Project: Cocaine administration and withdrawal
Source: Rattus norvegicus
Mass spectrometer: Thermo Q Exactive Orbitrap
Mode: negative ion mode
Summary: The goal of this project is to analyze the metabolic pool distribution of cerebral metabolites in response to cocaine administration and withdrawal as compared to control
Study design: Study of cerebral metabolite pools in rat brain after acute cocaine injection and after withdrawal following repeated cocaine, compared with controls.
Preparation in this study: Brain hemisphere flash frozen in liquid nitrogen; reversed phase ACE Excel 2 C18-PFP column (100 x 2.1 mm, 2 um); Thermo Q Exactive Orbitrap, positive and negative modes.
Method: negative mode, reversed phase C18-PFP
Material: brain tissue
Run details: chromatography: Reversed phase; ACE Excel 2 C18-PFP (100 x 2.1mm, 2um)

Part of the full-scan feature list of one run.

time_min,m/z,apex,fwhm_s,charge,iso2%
1.40,463.9,6.2e3,2,-,-
1.40,373.4,6.0e3,3,-,-
1.40,329.1,2.8e4,2,1,-
1.40,424.0,1.3e4,3,1,16
1.40,554.8,7.8e3,1,1,-
1.40,313.2,6.1e3,2,-,-
1.41,381.2,2.6e4,2,1,-
1.41,404.2,8.0e3,2,1,-
1.41,173.1,6.3e3,2,-,-
1.42,528.9,1.7e4,2,1,10
1.42,146.1,8.8e3,2,-,-
1.42,116.1,6.3e3,2,-,-
1.43,374.2,2.6e4,2,-,-
1.43,380.2,1.4e4,1,-,-
1.44,476.0,3.5e4,1,1,8
1.44,489.9,1.1e4,3,-,-
1.44,302.1,9.1e3,3,-,-
1.45,204.0,3.7e4,2,1,-
1.45,454.2,2.2e4,2,1,-
1.45,290.1,1.2e4,2,1,-
1.45,422.2,1.1e4,2,-,-
1.45,160.1,7.7e3,2,-,-
1.45,622.2,6.9e3,2,-,-
1.45,435.2,6.1e3,2,-,-
1.45,317.1,8.7e3,2,-,-
1.46,494.9,1.2e4,2,1,22
1.46,236.2,1.1e4,3,1,-
1.46,400.1,1.0e4,3,1,-
1.46,224.1,1.0e4,2,-,-
1.46,453.2,9.3e3,2,-,-
1.46,272.2,7.3e3,2,-,-
1.46,383.4,6.1e3,2,-,-
1.47,243.2,2.7e4,2,-,-
1.47,394.1,1.2e4,2,1,-
1.47,244.2,9.7e3,2,-,-
1.48,440.2,1.6e4,2,1,16
1.48,197.1,6.6e3,31,-,-
1.48,166.1,5.7e3,3,-,-
1.48,167.1,3.1e4,3,1,-
1.48,221.2,2.9e4,2,-,-
1.48,324.1,2.1e4,2,1,-
1.48,465.2,1.5e4,2,1,12
1.48,540.9,1.3e4,2,1,-
1.48,256.2,1.2e4,2,-,-
1.48,219.1,1.1e4,2,-,-
1.48,767.7,8.0e3,1,-,-
1.48,279.2,6.5e3,2,-,-
1.48,647.1,6.0e3,2,-,-
1.48,583.2,5.8e3,3,-,-
1.49,350.1,2.2e4,5,1,20
1.49,289.1,1.1e4,2,-,-
1.49,650.0,1.0e4,1,1,20
1.49,301.1,8.3e3,2,-,-
1.49,530.7,6.8e3,1,-,-
1.50,216.1,2.4e4,2,1,-
1.50,206.1,1.9e4,2,-,-
1.50,622.0,1.8e4,1,1,12
1.50,302.1,1.1e4,2,-,-
1.50,419.2,8.1e3,3,-,-
1.50,475.2,7.7e3,3,-,-
1.50,700.3,5.8e3,2,1,-
1.50,572.9,5.7e3,3,-,-
1.51,274.0,2.4e4,2,-,-
1.51,259.2,1.4e4,2,-,-
1.51,229.1,6.0e3,2,-,-
1.52,257.1,2.6e4,2,-,-
1.52,476.3,1.5e4,2,-,-
1.52,680.0,1.5e4,2,-,-
1.52,452.1,1.1e4,5,-,-
1.52,228.1,8.2e3,2,-,-
1.52,756.0,7.6e3,2,1,-
1.52,214.1,7.1e3,2,-,-
1.52,882.0,7.0e3,2,-,-
1.52,606.2,7.0e3,2,1,-
1.52,620.0,6.6e3,2,-,-
1.52,227.2,6.4e3,2,-,-
1.52,451.0,1.8e4,2,-,-
1.52,503.2,1.7e4,2,1,-
1.52,973.0,1.4e4,2,1,-
1.52,629.1,8.7e3,2,-,-
1.52,468.2,6.0e3,2,-,-
1.53,567.2,3.2e4,2,1,-
1.53,835.0,2.9e4,3,1,7
1.53,330.1,2.8e4,2,1,-
1.53,681.1,1.5e4,2,1,20
1.53,543.0,1.0e4,3,-,-
1.54,835.3,1.8e4,3,1,12
1.54,597.8,1.4e4,1,-,-
1.54,712.0,6.8e3,2,-,-
1.54,633.1,5.8e3,3,-,-
1.55,208.1,2.4e4,2,-,-
1.55,420.3,1.2e4,4,1,-
1.55,557.2,6.6e3,2,1,-
1.55,293.2,6.3e3,2,-,-
1.55,986.9,7.5e3,2,1,-
1.55,264.2,7.4e3,2,1,-
1.55,436.2,6.4e3,2,-,-
1.56,591.3,1.9e4,3,1,-
1.56,859.1,1.6e4,2,1,-
1.56,393.1,1.3e4,3,1,-
1.56,713.1,1.1e4,2,1,-
1.56,229.1,8.4e3,3,-,-
1.56,634.1,7.7e3,2,-,-
1.57,761.1,3.3e4,2,1,-
1.57,372.2,2.9e4,2,1,-
1.57,753.1,1.1e4,2,-,-
1.57,478.1,7.4e3,2,-,-
1.57,665.0,7.0e3,3,-,-
1.57,402.2,6.5e3,2,-,-
1.57,653.0,6.0e3,2,-,-
1.58,369.1,3.4e4,1,1,-
1.58,934.9,1.5e4,2,-,-
1.58,409.1,9.3e3,2,-,-
1.58,664.1,8.1e3,2,-,-
1.58,971.6,7.6e3,2,-,-
1.58,652.0,6.6e3,3,-,-
1.58,947.0,6.4e3,1,-,-
1.58,259.2,3.4e4,2,1,-
1.58,284.1,2.6e4,3,1,-
1.58,825.0,1.4e4,2,-,-
1.58,126.1,1.3e4,2,-,-
1.58,663.1,1.0e4,2,-,-
1.58,327.9,8.8e3,2,-,-
1.58,870.2,5.9e3,3,1,-
1.59,977.8,2.6e4,2,1,-
1.59,694.9,2.4e4,2,1,-
1.59,316.2,2.0e4,2,-,-
1.59,768.9,1.4e4,2,1,18
1.59,882.0,1.2e4,3,-,-
1.59,896.0,1.1e4,2,1,-
1.59,587.2,6.8e3,4,-,-
1.59,650.2,5.7e3,3,-,-
1.60,134.1,1.4e4,2,-,-
1.60,315.2,8.3e3,3,-,-
1.60,240.1,6.3e3,1,-,-
1.60,481.2,5.9e3,3,-,-
1.60,295.1,5.7e3,2,-,-
1.61,383.2,2.3e4,3,1,-
1.61,228.1,1.7e4,2,-,-
1.61,251.1,2.7e4,2,-,-
1.61,393.1,1.7e4,2,-,-
1.61,435.1,1.2e4,4,-,-
1.61,419.2,1.1e4,1,-,-
1.61,434.2,8.3e3,12,-,-
1.61,540.2,6.0e3,2,1,-
1.62,618.4,2.9e4,2,-,-
1.62,436.2,1.7e4,2,-,-
1.62,158.1,1.1e4,2,-,-
1.62,454.2,1.0e4,2,1,-
1.62,590.2,8.3e3,2,-,-
1.62,245.1,7.9e3,2,1,-
1.62,325.2,7.1e3,2,1,-
1.63,542.3,1.2e4,3,-,-
1.63,137.0,1.0e4,4,-,-
1.63,677.2,9.7e3,3,-,-
1.63,399.2,9.4e3,3,-,-
1.64,619.2,2.3e4,2,1,16
1.64,549.1,8.2e3,2,-,-
1.64,429.2,7.8e3,2,-,-
1.64,442.2,7.5e3,2,-,-
1.64,336.2,6.3e3,3,1,-
1.65,157.1,3.8e4,2,-,-
1.65,484.9,3.1e4,2,1,13
1.65,192.1,2.9e4,2,1,-
1.65,316.1,2.0e4,2,1,-
1.65,164.1,2.0e4,2,-,-
1.65,484.2,9.3e3,2,-,-
1.65,650.2,7.5e3,3,1,-
1.65,437.3,1.4e4,2,1,17
1.65,464.1,9.5e3,2,1,-
1.65,421.1,7.6e3,3,1,-
1.65,777.5,6.6e3,3,1,-
1.65,300.2,6.2e3,2,-,-
1.66,269.0,1.0e4,2,1,-
1.66,242.1,8.6e3,2,-,-
1.66,466.2,6.2e3,4,-,-
1.66,174.0,5.8e3,3,-,-
1.67,250.1,3.2e4,2,-,-
1.67,475.2,2.2e4,2,1,-
1.67,955.3,9.6e3,3,1,-
1.67,175.1,8.2e3,5,-,-
1.67,266.2,7.5e3,2,-,-
1.67,417.2,6.4e3,2,-,-
1.68,160.0,2.4e4,2,-,-
1.68,259.1,2.0e4,2,-,-
1.68,227.1,1.0e4,2,-,-
1.68,161.0,5.7e3,9,-,-
1.69,635.3,1.2e4,3,1,-
1.69,761.2,1.2e4,2,1,-
1.69,467.0,1.1e4,2,-,-
1.69,229.2,8.9e3,2,-,-
1.69,263.1,8.3e3,4,-,-
1.69,488.1,8.0e3,5,1,-
1.69,262.2,6.3e3,4,-,-
1.69,777.0,5.8e3,2,-,-
1.69,680.2,2.6e4,3,-,-
1.69,314.1,2.4e4,3,1,-
1.69,684.1,7.8e3,3,-,-
1.69,395.2,7.1e3,3,-,-
1.69,553.1,6.6e3,3,1,-
1.70,495.9,2.0e4,1,1,18
1.70,194.1,9.4e3,2,-,-
1.70,274.1,8.9e3,2,-,-
1.70,477.1,7.6e3,4,1,-
1.70,125.0,7.2e3,3,-,-
1.70,998.3,6.5e3,3,1,-
1.71,258.2,2.7e4,2,-,-
1.71,281.1,1.0e4,2,-,-
1.71,447.3,1.0e4,2,1,25
1.71,499.2,8.8e3,2,-,-
1.71,454.3,8.7e3,3,-,-
1.71,453.2,7.1e3,3,-,-
1.72,854.2,2.5e4,3,1,22
1.73,400.2,2.4e4,2,-,-
1.73,288.1,1.1e4,2,1,-
1.73,549.2,8.6e3,3,-,-
1.73,820.9,8.1e3,3,1,-
1.73,251.2,6.8e3,3,-,-
1.73,383.2,3.0e4,2,1,10
1.73,362.2,1.9e4,2,1,13
1.73,256.2,1.4e4,4,-,-
1.73,469.2,9.8e3,2,1,-
1.73,419.2,6.7e3,2,-,-
1.73,468.2,5.7e3,4,-,-
1.75,562.2,1.2e4,2,-,-
1.75,398.2,1.2e4,2,-,-
1.75,683.7,8.1e3,3,-,-
1.75,542.1,7.3e3,4,-,-
1.75,365.1,6.4e3,2,-,-
1.75,547.2,6.2e3,4,-,-
1.75,479.1,5.9e3,2,1,-
1.76,313.1,2.0e4,2,-,-
1.77,257.1,2.0e4,2,-,-
1.77,252.2,8.7e3,1,-,-
1.77,545.0,6.6e3,2,-,-
1.77,738.8,2.4e4,2,1,-
1.77,200.1,6.5e3,2,-,-
1.77,761.2,6.2e3,2,-,-
1.77,493.0,5.8e3,2,1,-
1.78,202.1,3.7e4,2,1,-
1.78,190.1,2.2e4,2,1,-
1.78,130.0,2.2e4,3,-,-
1.78,661.2,1.8e4,4,-,-
1.78,684.2,1.7e4,2,1,-
1.78,977.0,1.6e4,2,1,26
1.78,467.1,1.1e4,2,-,-
1.78,522.2,1.1e4,2,-,-
1.78,751.1,7.9e3,2,-,-
1.78,561.2,6.1e3,4,-,-
1.78,501.0,6.1e3,3,-,-
1.79,607.3,2.9e4,2,1,-
1.79,900.0,2.4e4,2,1,-
1.79,390.1,1.6e4,3,-,-
1.79,609.2,1.5e4,3,1,19
1.79,458.3,1.3e4,2,-,-
1.79,593.4,1.0e4,2,-,-
1.79,551.1,1.0e4,2,-,-
1.79,686.3,6.2e3,3,-,-
1.79,705.1,5.8e3,5,-,-
1.80,395.1,3.1e4,2,1,9
1.81,187.1,9.2e3,2,-,-
1.82,652.9,1.5e4,2,-,-
1.82,419.2,1.3e4,2,1,-
1.82,153.1,8.4e3,3,-,-
1.82,636.9,5.6e3,3,-,-
1.83,443.2,1.8e4,3,1,-
1.83,240.0,1.8e4,2,-,-
1.83,374.2,6.3e3,4,-,-
1.83,593.0,9.0e3,2,-,-
1.83,962.3,5.7e3,5,1,-
1.84,436.2,2.6e4,4,1,-
1.84,341.0,1.6e4,2,1,-
1.84,386.2,1.2e4,2,-,-
1.84,270.1,1.1e4,2,1,-
1.84,672.4,8.2e3,3,-,-
1.85,304.2,6.7e3,3,-,-
1.86,352.0,2.4e4,2,1,-
1.86,272.1,1.8e4,2,1,-
1.86,531.3,7.3e3,2,-,-
1.87,530.2,7.1e3,8,-,-
1.87,767.2,5.6e3,3,-,-
1.87,284.8,2.7e4,2,1,-
1.87,241.0,1.8e4,2,-,-
1.87,356.0,1.7e4,2,-,-
1.87,125.1,8.6e3,2,-,-
1.87,488.1,7.1e3,3,-,-
1.87,649.5,6.1e3,3,-,-
1.88,499.2,3.1e4,2,1,-
1.88,414.1,2.3e4,2,1,-
1.88,452.3,1.1e4,3,-,-
1.88,274.1,1.1e4,2,-,-
1.88,332.2,9.1e3,2,-,-
1.88,529.3,7.6e3,3,-,-
1.88,520.3,6.1e3,4,-,-
1.88,349.2,5.7e3,7,-,-
1.89,526.3,3.3e4,2,1,19
1.89,345.1,3.3e4,1,1,9
1.89,775.0,3.0e4,2,1,-
1.89,331.2,2.1e4,2,-,-
1.89,540.4,2.0e4,1,1,-
1.89,215.2,1.7e4,2,-,-
1.89,231.2,1.6e4,2,-,-
1.89,551.2,1.6e4,2,1,-
1.89,385.3,1.5e4,2,-,-
1.89,367.3,1.3e4,3,-,-
1.89,596.4,1.2e4,2,1,-
1.89,491.0,1.1e4,2,-,-
1.89,239.1,8.7e3,1,-,-
1.89,387.3,8.1e3,2,-,-
1.89,560.3,8.0e3,2,-,-
1.89,542.3,7.5e3,3,-,-
1.89,242.1,6.5e3,3,-,-
1.90,218.1,3.9e4,2,1,26
1.90,249.1,2.8e4,2,1,-
1.90,715.3,2.7e4,2,1,-
1.90,358.2,2.6e4,2,1,-
1.90,245.2,1.9e4,2,1,17
1.90,344.4,1.5e4,2,-,-
1.90,602.2,9.9e3,2,1,-
1.90,315.2,8.4e3,3,-,-
1.90,515.3,8.0e3,3,-,-
1.90,170.2,7.2e3,3,-,-
1.90,318.2,7.1e3,2,-,-
1.90,521.3,6.9e3,2,1,-
1.90,154.1,6.4e3,3,-,-
1.90,256.2,5.7e3,4,-,-
1.90,534.4,5.6e3,4,-,-
1.90,990.2,1.7e4,2,1,-
1.90,187.1,1.6e4,2,-,-
1.90,379.2,6.8e3,3,-,-
1.90,584.1,6.6e3,2,-,-
1.90,364.2,6.5e3,2,-,-
1.90,192.1,6.0e3,4,-,-
1.90,506.1,5.9e3,3,1,-
1.91,240.2,1.4e4,2,-,-
1.91,360.2,1.3e4,2,1,27
1.91,234.2,9.3e3,2,-,-
1.91,467.1,7.1e3,4,-,-
1.91,739.1,7.1e3,3,1,-
1.91,357.2,6.8e3,4,-,-
1.91,298.2,6.7e3,2,-,-
1.91,941.6,6.5e3,4,1,-
1.91,254.2,6.2e3,5,-,-
1.91,544.2,6.2e3,5,-,-
1.91,691.2,6.2e3,3,-,-
1.91,746.3,5.8e3,3,-,-
1.92,683.1,3.3e4,1,1,10
1.92,147.1,1.6e4,1,-,-
1.92,314.2,1.5e4,2,-,-
1.92,301.2,1.3e4,2,1,-
1.92,572.2,1.3e4,2,-,-
1.92,330.0,1.2e4,2,-,-
1.92,524.0,1.1e4,3,-,-
1.92,417.2,1.1e4,4,-,-
1.92,308.2,1.0e4,2,-,-
1.92,536.1,9.7e3,2,-,-
1.92,738.2,8.9e3,3,-,-
1.92,210.0,8.8e3,2,-,-
1.92,918.7,8.7e3,2,-,-
1.92,537.1,8.6e3,3,-,-
1.92,556.2,8.2e3,2,-,-
1.92,497.2,7.1e3,4,-,-
1.92,558.1,6.3e3,4,-,-
1.92,711.2,5.8e3,2,-,-
1.93,368.2,3.5e4,3,-,-
1.93,563.2,2.2e4,2,1,-
1.93,516.3,1.9e4,3,-,-
1.93,293.2,1.6e4,3,1,21
1.93,351.1,1.6e4,2,-,-
1.93,438.4,1.3e4,3,-,-
1.93,375.2,1.2e4,3,-,-
1.93,322.1,1.2e4,2,1,-
1.93,523.2,1.2e4,3,-,-
1.93,517.4,1.1e4,2,-,-
1.93,259.2,6.9e3,4,-,-
1.93,201.2,5.8e3,3,-,-
1.93,335.3,1.2e4,2,-,-
1.93,194.1,1.1e4,2,-,-
1.93,725.1,9.6e3,2,-,-
1.93,418.2,6.1e3,4,-,-
1.94,946.4,8.0e3,2,-,-
1.94,355.2,6.6e3,4,-,-
1.95,434.1,3.7e4,2,1,-
1.96,862.1,2.2e4,3,1,-
1.96,644.1,2.2e4,2,1,-
1.96,803.5,1.6e4,2,1,23
1.96,900.5,8.8e3,2,1,-
1.96,178.1,8.8e3,2,-,-
1.96,606.3,6.0e3,3,-,-
1.96,134.0,2.7e4,2,-,-
1.96,489.1,1.6e4,3,1,11
1.96,533.3,1.4e4,4,-,-
1.97,438.1,1.1e4,2,-,-
1.97,430.2,1.1e4,3,1,-
1.97,842.3,9.0e3,4,-,-
1.97,524.9,8.3e3,2,-,-
1.97,488.4,8.1e3,2,-,-
1.97,541.3,7.2e3,3,-,-
1.97,306.1,7.1e3,3,-,-
1.97,312.2,5.7e3,2,-,-
